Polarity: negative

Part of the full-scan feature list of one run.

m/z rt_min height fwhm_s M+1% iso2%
668.522 17.46 2.5e1 3 - -
237.813 17.46 9.6e0 7 - -
114.929 17.46 9.1e0 3 - -
468.329 17.47 2.2e1 3 - -
723.591 17.48 1.7e1 5 - -
198.864 17.48 1.4e1 5 - -
821.506 17.48 1.0e1 5 - -
120.896 17.49 1.2e1 10 - -
265.151 17.50 8.1e0 4 - -
926.234 17.50 1.8e1 4 - -
137.896 17.50 1.7e1 9 - -
808.629 17.50 1.7e1 6 - -
709.559 17.50 1.2e1 5 - -
927.208 17.50 8.1e0 4 - -
407.267 17.51 1.9e1 8 - -
653.492 17.52 2.4e1 4 - -
887.662 17.52 2.2e1 3 - -
917.650 17.52 2.0e1 4 - -
452.348 17.52 2.0e1 6 - -
735.490 17.52 1.5e1 6 - -
495.320 17.52 1.3e1 5 - -
943.614 17.53 4.1e0 4 - -
368.972 17.54 1.3e1 3 - -
760.595 17.55 2.5e1 9 - -
925.223 17.55 2.3e1 4 - -
486.286 17.56 1.9e1 6 - -
184.860 17.56 1.5e1 3 - -
397.332 17.56 1.5e1 2 - -
197.811 17.56 1.4e1 5 - -
218.828 17.56 2.9e1 2 - -
182.990 17.56 1.5e1 10 - -
468.326 17.56 1.3e1 3 - -
798.589 17.56 6.6e0 2 - -
302.809 17.56 6.1e0 4 - -
201.858 17.57 2.6e1 7 - -
713.503 17.57 1.9e1 9 - -
113.987 17.58 7.1e0 5 - -
325.188 17.59 2.1e1 5 - -
407.271 17.59 1.7e1 10 - -
698.486 17.59 1.4e1 3 - -
653.466 17.59 1.1e1 8 - -
312.732 17.60 2.5e1 5 - -
102.939 17.60 1.0e1 5 - -
741.514 17.61 1.1e1 3 - -
671.499 17.61 2.3e1 4 - -
723.577 17.61 1.7e1 8 - -
585.424 17.61 1.6e1 6 - -
724.571 17.61 1.3e1 4 - -
310.735 17.61 1.1e1 2 - -
126.933 17.61 8.1e0 5 - -
947.214 17.61 7.1e0 3 - -
203.867 17.62 1.8e1 4 - -
176.849 17.62 6.1e0 4 - -
735.141 17.62 5.1e0 6 - -
466.345 17.63 2.9e1 6 - -
717.551 17.63 1.0e1 5 - -
467.318 17.64 2.4e1 10 - -
223.031 17.64 8.1e0 5 - -
473.266 17.65 2.9e1 9 - -
130.925 17.65 6.1e0 4 - -
530.436 17.66 1.9e1 4 - -
572.427 17.67 2.5e1 4 - -
760.618 17.67 2.3e1 8 - -
118.925 17.67 1.1e1 8 - -
867.591 17.67 8.1e0 4 - -
695.525 17.68 2.3e1 5 - -
109.931 17.68 6.8e0 8 - -
125.927 17.69 2.8e1 6 - -
479.340 17.69 2.3e1 6 - -
150.889 17.69 1.9e1 5 - -
902.694 17.69 1.3e1 3 - -
714.180 17.70 1.0e1 8 - -
705.468 17.70 9.1e0 5 - -
871.646 17.71 1.6e1 4 - -
135.893 17.72 3.2e1 9 - -
395.257 17.72 1.0e1 4 - -
724.572 17.72 1.8e1 4 - -
1119.864 17.72 7.1e0 3 - -
917.665 17.74 9.9e0 5 - -
256.097 17.74 7.1e0 5 - -
713.189 17.75 2.0e1 12 - -
926.214 17.75 1.5e1 4 - -
486.281 17.75 1.3e1 2 - -
452.345 17.76 1.5e1 5 - -
693.537 17.76 1.4e1 6 - -
695.540 17.78 2.7e1 4 - -
125.929 17.78 2.2e1 5 - -
102.934 17.78 1.3e1 11 - -
102.929 17.78 1.5e1 4 - -
137.890 17.78 1.5e1 7 - -
244.795 17.88 2.7e1 5 - -
404.721 17.90 2.8e1 8 - -
165.842 17.91 2.2e1 7 - -
272.790 17.92 2.2e1 3 - -
406.725 17.92 2.2e1 3 - -
138.870 17.93 3.0e1 6 - -
410.760 17.93 2.5e1 5 - -
138.904 17.94 2.4e1 10 - -
186.880 17.94 2.1e1 4 - -
578.697 17.94 2.1e1 6 - -
103.922 17.94 2.7e1 8 - -
535.700 17.94 2.4e1 4 - -
376.790 17.94 2.4e1 3 - -
461.771 17.94 1.6e1 4 - -
568.711 17.95 3.1e1 11 - -
135.904 17.95 3.1e1 4 - -
640.642 17.95 2.6e1 7 - -
699.611 17.95 2.3e1 6 - -
689.624 17.95 2.3e1 5 - -
255.832 17.95 2.2e1 6 - -
378.774 17.95 2.2e1 4 - -
801.533 17.95 1.3e1 6 - -
377.793 17.96 2.0e1 4 - -
659.626 17.96 1.9e1 8 - -
445.757 17.96 1.8e1 4 - -
759.548 17.97 3.0e1 6 - -
650.629 17.97 2.9e1 5 - -
533.704 17.97 2.9e1 5 - -
326.830 17.97 2.8e1 6 - -
695.627 17.97 2.5e1 6 - -
558.689 17.97 2.1e1 6 - -
274.862 17.97 1.7e1 4 - -
496.710 17.98 2.8e1 6 - -
630.606 17.98 2.0e1 4 - -
319.801 17.98 2.0e1 3 - -
391.786 17.98 2.0e1 5 - -
418.792 17.98 1.8e1 5 - -
362.793 17.98 1.7e1 4 - -
510.718 17.98 1.0e1 4 - -
114.950 17.98 1.0e1 4 - -
186.872 17.99 1.6e1 3 - -
146.889 17.99 1.8e1 7 - -
274.858 17.99 1.6e1 5 - -
701.586 17.99 1.6e1 4 - -
303.810 17.99 1.6e1 7 - -
703.618 18.00 2.3e1 3 - -
182.897 18.00 2.0e1 4 - -
328.832 18.00 1.3e1 3 - -
618.644 18.00 1.1e1 9 - -
593.650 18.00 1.1e1 4 - -
308.852 18.01 1.6e1 4 - -
425.788 18.01 1.4e1 7 - -
103.918 18.02 2.4e1 4 - -
625.652 18.02 2.0e1 6 - -
724.600 18.02 1.9e1 4 - -
163.845 18.02 1.8e1 4 - -
406.760 18.03 1.9e1 4 - -
135.902 18.03 1.8e1 4 - -
332.799 18.03 1.8e1 5 - -
144.941 18.03 1.4e1 5 - -
297.831 18.04 3.1e1 3 - -
344.814 18.04 1.1e1 4 - -
759.569 18.05 2.6e1 6 - -
130.892 18.05 1.5e1 8 - -
621.642 18.05 1.4e1 5 - -
634.602 18.05 7.1e0 4 - -
481.717 18.06 1.4e1 5 - -
494.723 18.06 1.3e1 4 - -
526.701 18.06 1.3e1 7 - -
436.729 18.06 1.1e1 6 - -
757.586 18.07 1.5e1 3 - -
208.830 18.07 1.2e1 5 - -
219.873 18.08 1.8e1 4 - -
421.796 18.08 1.8e1 3 - -
335.792 18.09 1.8e1 5 - -
101.943 18.09 1.3e1 8 - -
191.933 18.09 1.1e1 5 - -
638.640 18.10 2.0e1 4 - -
422.778 18.10 1.3e1 5 - -
289.800 18.10 1.0e1 4 - -
537.718 18.11 1.9e1 4 - -
835.537 18.11 1.0e1 3 - -
615.708 18.12 2.7e1 3 - -
190.871 18.12 1.6e1 6 - -
689.609 18.12 1.1e1 6 - -
727.594 18.12 6.1e0 3 - -
129.880 18.13 1.8e1 4 - -
560.695 18.13 1.5e1 3 - -
291.809 18.13 1.2e1 5 - -
118.941 18.13 9.2e0 4 - -
540.702 18.13 9.1e0 5 - -
416.782 18.14 1.3e1 6 - -
459.762 18.14 9.3e0 5 - -
297.831 18.15 1.6e1 4 - -
130.885 18.15 1.0e1 10 - -
478.739 18.15 9.1e0 4 - -
145.875 18.15 9.1e0 6 - -
440.826 18.15 8.4e0 4 - -
662.634 18.15 8.1e0 5 - -
556.689 18.15 8.1e0 5 - -
224.821 18.15 5.1e0 5 - -
134.867 18.16 1.3e1 5 - -
722.587 18.16 1.1e1 3 - -
800.572 18.16 9.1e0 5 - -
648.606 18.16 6.8e0 5 - -
519.673 18.16 6.1e0 3 - -
773.553 18.16 5.1e0 4 - -
115.921 18.16 9.1e0 6 - -
656.640 18.16 9.0e0 3 - -
718.647 18.16 8.2e0 5 - -
